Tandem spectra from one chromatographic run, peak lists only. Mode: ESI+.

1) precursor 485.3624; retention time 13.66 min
113.010 62
149.144 61
150.034 65
151.151 65
325.214 68
369.289 69
399.308 60
467.171 68
483.381 133
485.363 999

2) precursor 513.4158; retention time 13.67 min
127.068 41
135.119 44
147.945 47
167.090 39
180.000 41
215.104 37
227.061 73
249.252 40
284.042 54
513.414 999

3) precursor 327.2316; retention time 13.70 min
187.127 210
215.894 165
227.097 119
230.871 121
233.903 260
235.898 132
238.878 291
243.883 156
325.214 109
327.230 999

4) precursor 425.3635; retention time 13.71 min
93.074 40
95.085 42
147.114 47
157.103 40
165.091 133
177.008 53
181.040 42
211.057 40
231.186 43
425.363 999

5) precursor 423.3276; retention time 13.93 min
165.093 999
189.008 253
198.144 181
203.107 248
205.125 386
247.232 189
258.158 253
380.315 207
421.242 230
421.365 194

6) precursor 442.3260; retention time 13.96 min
105.071 308
107.088 348
119.088 434
128.062 313
143.086 321
145.101 999
171.120 419
195.119 538
197.132 335
199.149 328

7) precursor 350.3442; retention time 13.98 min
112.077 89
129.072 85
136.119 57
138.094 64
145.067 56
173.136 56
248.895 57
303.144 61
305.245 89
350.344 999

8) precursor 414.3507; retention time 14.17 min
150.069 199
151.077 999
152.081 242
163.113 115
177.090 201
183.184 113
191.110 295
192.112 114
205.125 113
414.354 267

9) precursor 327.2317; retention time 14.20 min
126.970 89
194.875 99
233.904 221
235.907 98
238.882 121
243.108 112
243.882 97
263.892 96
325.222 167
327.233 999

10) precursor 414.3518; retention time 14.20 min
119.091 113
123.086 133
135.081 101
150.070 275
151.077 999
152.083 151
177.094 160
191.108 271
205.121 123
414.353 330

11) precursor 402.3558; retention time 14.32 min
136.056 145
137.061 999
138.070 226
139.072 194
150.068 253
163.076 212
177.092 699
177.160 125
178.096 399
191.109 144

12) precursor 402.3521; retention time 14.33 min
121.067 113
136.053 302
137.061 999
138.069 412
150.068 125
163.077 153
177.092 628
178.095 99
191.109 115
402.353 399

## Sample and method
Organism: Homo sapiens
MS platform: maXis
Study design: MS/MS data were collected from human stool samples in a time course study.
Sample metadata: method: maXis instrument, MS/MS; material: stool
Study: Human Stool Study from Human Stool
Keywords: Human, Time Course, Stool
